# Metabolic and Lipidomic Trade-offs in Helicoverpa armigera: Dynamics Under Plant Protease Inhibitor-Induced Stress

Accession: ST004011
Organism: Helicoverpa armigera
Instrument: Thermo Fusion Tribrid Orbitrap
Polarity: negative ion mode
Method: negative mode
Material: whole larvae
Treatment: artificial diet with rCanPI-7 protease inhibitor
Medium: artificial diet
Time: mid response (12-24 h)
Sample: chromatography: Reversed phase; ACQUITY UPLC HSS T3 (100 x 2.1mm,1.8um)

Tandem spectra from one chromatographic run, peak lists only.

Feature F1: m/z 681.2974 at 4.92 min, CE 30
681.2983 999
653.3021 725
184.8004 414
535.8420 414
252.1765 408
291.3543 407
112.0237 377
248.7799 373
144.8486 365
78.9317 360
80.9673 359

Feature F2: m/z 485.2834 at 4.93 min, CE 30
485.2830 999
112.9853 11
372.3203 9
240.1296 7
347.0673 7
290.8254 7
409.0511 6
210.0898 6
233.0461 6

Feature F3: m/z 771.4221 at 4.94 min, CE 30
112.9853 999
679.4069 300
86.0649 257
161.9462 245
423.0059 237
627.5234 232
221.0255 230
237.7865 230
377.1574 228
698.9540 222
144.1790 215
95.8656 209
137.8919 203

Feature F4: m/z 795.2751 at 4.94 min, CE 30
100.9336 999
158.9756 454
139.0067 78
99.9256 31

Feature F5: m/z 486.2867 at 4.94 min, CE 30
486.2863 999
129.9756 20
164.0973 19
344.1327 18
443.8942 18
164.8510 16
206.7910 16
212.0435 15

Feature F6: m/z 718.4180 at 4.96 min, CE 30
679.7991 999
453.8958 937
508.2200 902
249.1432 871
706.4636 867
526.9445 827
539.1851 822
283.1540 797
83.8774 796

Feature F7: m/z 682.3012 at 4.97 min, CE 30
682.2990 999
414.9175 595
508.4111 553
613.9643 527
229.1040 508
467.4756 494
113.0180 483
316.6576 458

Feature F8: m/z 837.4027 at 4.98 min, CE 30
112.9855 999
148.8299 557
148.8394 397
148.8485 270
148.8119 243
148.8207 241
617.2456 149
809.2446 141
148.8743 135
212.8880 135
572.6339 133
648.8771 127
238.2535 126
412.4433 123
146.0718 114

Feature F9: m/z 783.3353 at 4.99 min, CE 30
126.9049 999

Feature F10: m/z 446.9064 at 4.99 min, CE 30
174.9560 999
242.9434 107
146.9612 67

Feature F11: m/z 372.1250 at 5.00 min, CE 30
100.9335 999
99.9257 652
327.1270 473
116.9283 351
283.1372 151
144.9235 124
145.9306 92
265.1267 68
84.9386 61
88.9558 33
364.0031 31
110.8747 31
267.7626 30
78.0822 30

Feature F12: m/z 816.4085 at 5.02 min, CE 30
100.9335 999
158.9755 475
101.9337 226
159.9760 79
417.0843 30

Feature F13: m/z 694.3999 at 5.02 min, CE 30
656.4261 999
438.2577 482
437.2543 200
347.2225 193
278.1850 102
277.1808 90
408.2342 87
658.4336 80
684.8970 75
633.7120 74
125.0891 72
348.2263 69
114.0695 62
102.9414 59

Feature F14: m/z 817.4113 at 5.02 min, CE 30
100.9335 999
158.9753 473
101.9334 361
102.9319 263
159.9750 175
409.7702 136
516.8557 132
332.9037 121
326.9319 118
804.8016 118
86.9791 117
492.7643 115
130.1654 113
674.5448 111
738.4874 110
406.0363 110
291.7601 103
117.0219 100

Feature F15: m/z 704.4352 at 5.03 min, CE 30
658.4304 999
112.9855 356
439.2611 315
440.2635 198
438.2593 189
349.2291 174
348.2258 160
657.4277 98
279.1876 89
143.0911 77
656.6773 72
202.2045 67
105.1314 66
202.7751 63

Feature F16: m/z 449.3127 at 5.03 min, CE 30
174.9559 999
244.8873 946
242.0148 767
321.0276 766
96.8833 676

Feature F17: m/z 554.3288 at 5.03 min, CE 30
327.1269 999
116.9284 158
283.1378 115
327.1496 32

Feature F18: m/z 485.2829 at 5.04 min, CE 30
485.2828 999
173.4911 30
112.9854 13

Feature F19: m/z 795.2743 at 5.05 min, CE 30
100.9335 999
158.9755 410
139.0069 121
96.9598 32

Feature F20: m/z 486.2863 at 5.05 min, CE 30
486.2862 999
211.2419 15
199.1501 14
307.6825 14
110.0794 13
337.8821 13
79.0765 13
235.7626 13

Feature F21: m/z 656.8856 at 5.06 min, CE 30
438.2580 999
277.1810 897
348.2260 697
278.1844 654
347.2229 649
437.2545 589
112.9855 369
248.9602 289
205.1595 175
396.2473 172
180.9731 149
395.2430 130
206.1631 77
259.1707 68
219.0875 52
177.0766 52
260.1744 48
450.2587 45

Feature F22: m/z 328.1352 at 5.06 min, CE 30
99.9257 999
116.9285 658
117.9286 485
148.8306 321
284.1385 205
101.9334 177
148.8375 169
100.9335 147
148.8489 146
148.8190 136
148.8430 119
84.9384 116
266.1287 108
148.8248 94
148.8073 91
117.9327 89
100.9260 81
191.9460 80

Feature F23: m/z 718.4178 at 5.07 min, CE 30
375.8217 999
457.7800 858
716.2490 827
378.3016 827
272.2487 822
565.9730 795
580.4294 710
104.8597 705
119.0922 632

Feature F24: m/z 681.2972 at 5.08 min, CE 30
681.3000 999
653.3045 660
406.6587 294
406.4230 261
364.0262 237
238.9331 223
201.9049 218
112.1188 212
447.1352 211
301.8706 208
567.2810 205
346.6756 195

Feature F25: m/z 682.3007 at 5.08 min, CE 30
264.0337 999
490.8541 998
200.1518 980
200.1630 971
176.0620 894
84.1061 861
91.0475 796

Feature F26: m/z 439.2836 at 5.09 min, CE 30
166.9245 999
174.9560 820
141.1420 373
100.8888 345
164.2120 332

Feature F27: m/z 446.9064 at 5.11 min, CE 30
174.9560 999
242.9436 114
146.9610 68

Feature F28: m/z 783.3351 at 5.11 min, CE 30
126.9050 999
238.9312 75
306.9194 55
112.9854 54
759.1456 47
658.3763 46
85.0429 39
104.0687 38
200.9324 36

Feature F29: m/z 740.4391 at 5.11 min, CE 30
84.0086 999
290.9423 648
468.3728 616
236.2015 586
387.3514 529
407.9416 527
304.0020 523
83.0248 521
407.9781 513

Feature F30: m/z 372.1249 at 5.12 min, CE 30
100.9335 999
99.9257 565
327.1271 472
116.9284 349
283.1371 134
144.9230 122
145.9304 87
265.1272 70
101.9406 44
240.2460 31

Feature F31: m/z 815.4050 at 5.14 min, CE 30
100.9335 999
158.9755 443
256.7446 30

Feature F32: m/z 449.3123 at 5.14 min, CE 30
244.8994 999
281.2633 687
386.0323 597
131.1591 588
187.8568 580

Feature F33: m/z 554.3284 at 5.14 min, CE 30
327.1270 999
116.9285 156
283.1375 86
100.9332 46
265.1263 34

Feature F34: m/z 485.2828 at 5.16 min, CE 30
485.2829 999
269.8662 7
171.0345 6
127.8283 6
231.1181 6

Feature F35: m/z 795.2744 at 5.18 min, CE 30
100.9335 999
158.9753 274
503.8763 77
139.0068 70
527.8572 69
246.1352 67
112.9854 66
407.7751 64
559.9605 63
278.7607 59
94.8767 59
291.3644 57
128.8941 53
78.9796 53

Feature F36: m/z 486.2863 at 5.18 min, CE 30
486.2861 999
197.0448 27
392.8630 26
109.0974 24
87.9490 24
158.9730 24
154.9479 22

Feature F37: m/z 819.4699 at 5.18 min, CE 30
819.4711 999
148.8338 967
559.2913 576
148.8453 375
148.8270 370
148.8215 337
615.3524 325
148.8158 308
148.8397 273
511.2695 256
355.1752 236
148.8512 213
632.4789 191
526.7125 176
113.1063 160
76.9097 159
113.0265 156
77.0635 155

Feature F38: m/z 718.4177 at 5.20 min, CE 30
537.6968 999
79.9074 994
225.9288 952
629.4180 877
466.3381 841
537.6489 838
459.7654 817
106.0375 745

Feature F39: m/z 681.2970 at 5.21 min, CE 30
653.3029 999
311.9106 994
218.8982 850
165.9762 844
407.3035 831
499.2628 823
103.0879 818
251.0204 797
290.3556 793
554.5405 792
111.1172 716
454.3415 708

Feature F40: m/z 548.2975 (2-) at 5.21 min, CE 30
283.2644 999
480.3098 960
173.4852 77
196.0381 76
200.3421 32
207.6806 30

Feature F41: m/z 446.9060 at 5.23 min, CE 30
174.9561 999
242.9436 83
146.9610 48

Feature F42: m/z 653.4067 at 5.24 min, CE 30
653.4058 999
277.1816 151
257.1549 148
445.3671 121
443.7826 70
203.1055 69
313.1199 69
387.0611 64
283.3148 63
258.1581 63
139.1469 61
128.9443 61
125.1241 59
124.0715 55

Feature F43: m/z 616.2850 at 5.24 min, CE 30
283.2643 999
480.3090 863
408.9096 71
408.9366 71
112.9856 66
319.1227 66
419.7373 64
117.9752 60
126.8396 58
377.7289 52
154.1895 51

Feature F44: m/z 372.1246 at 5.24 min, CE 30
100.9335 999
99.9257 571
327.1267 475
116.9285 461
283.1369 213
145.9304 180
144.9231 119
101.9404 67
84.9385 59
115.9515 57
138.9410 57
87.8628 57
140.0301 54
284.7361 49
136.9827 46

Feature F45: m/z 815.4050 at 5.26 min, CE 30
100.9336 999
158.9751 373
407.1507 159
384.0335 134
383.9607 128
155.1821 115

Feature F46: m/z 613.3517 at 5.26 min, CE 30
613.3435 999
232.2177 977
288.0431 922
100.0183 914
109.8519 882
299.2550 867
180.1095 858
171.7860 844
449.2845 832
171.9906 820
109.1055 804
312.9972 802
174.9559 798
474.2430 798
378.7467 796
77.9483 757

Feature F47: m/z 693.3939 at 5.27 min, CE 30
655.4210 999
347.2224 363
657.4258 361
448.2570 339
374.2685 300
215.1548 272
176.0184 271
146.8865 255
125.1265 224

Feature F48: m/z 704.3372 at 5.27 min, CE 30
112.9855 999
211.0078 51
343.8583 50
81.0706 49
315.3128 48
380.7339 47

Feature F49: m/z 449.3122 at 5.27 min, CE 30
148.8332 999
148.8417 539
148.8248 520
148.8168 439
244.8982 364
148.8576 319
148.8489 305
148.8093 292
148.8652 283
346.2261 189
220.8020 170
75.0088 163
312.1515 161
92.8819 159
118.1507 157
120.1085 156

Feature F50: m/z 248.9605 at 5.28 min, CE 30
112.9855 999
163.0418 31
210.0325 31

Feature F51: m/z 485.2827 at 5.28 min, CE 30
485.2827 999
379.0176 17
112.9852 15
156.8953 14
210.0257 14
204.8583 14
106.9156 14
345.6682 14
318.8036 14
75.0085 12

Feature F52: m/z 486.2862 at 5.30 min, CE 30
486.2863 999
116.0366 44
411.9299 42
175.1415 42
85.9903 40
115.8849 39
82.9253 38

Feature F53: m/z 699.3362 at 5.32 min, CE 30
100.9335 999
158.9755 576
112.9852 32

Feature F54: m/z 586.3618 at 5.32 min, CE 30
277.1229 999
278.1262 633
146.0822 189
280.2366 148
130.0334 122
217.1194 122
279.2331 91
147.0852 65
218.1228 54
147.0593 50
339.2565 37
278.2491 36
128.0712 35
279.2510 33

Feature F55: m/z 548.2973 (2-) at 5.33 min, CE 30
283.2643 999
480.3096 918
173.4924 135
173.4830 130
196.0376 68
167.6645 51
247.8490 50
328.3386 50
521.6910 50
256.3923 47
107.2715 46
202.3914 45
407.1088 45
230.1421 44
230.0188 42
413.8451 41
88.8682 41
359.9658 41

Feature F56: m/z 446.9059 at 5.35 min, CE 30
174.9560 999
242.9436 101
146.9610 41

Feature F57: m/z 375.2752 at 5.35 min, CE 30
102.9567 999
112.9856 261
78.9588 77
244.8528 46
264.2047 45
133.0924 43
194.8799 43
192.0415 42
96.9694 41
170.0388 40

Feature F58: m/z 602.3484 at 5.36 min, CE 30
473.4196 999
305.3739 965
224.1926 959
404.7516 913
328.9301 898

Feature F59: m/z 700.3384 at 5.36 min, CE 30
100.9336 999
158.9754 404
148.8327 252
101.9338 210
159.9755 99
148.8390 98
148.8446 89
148.8507 82
148.8266 74
148.8150 74
148.8208 74
112.9854 66
148.8565 59
254.8023 52
537.1642 51
112.9280 49
283.8669 49
247.8789 46

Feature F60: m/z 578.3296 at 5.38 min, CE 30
277.1228 999
279.2333 354
278.1262 336
358.1776 321
193.9074 307
423.9542 302
409.7448 296
243.7909 283
335.9844 264
109.9748 255
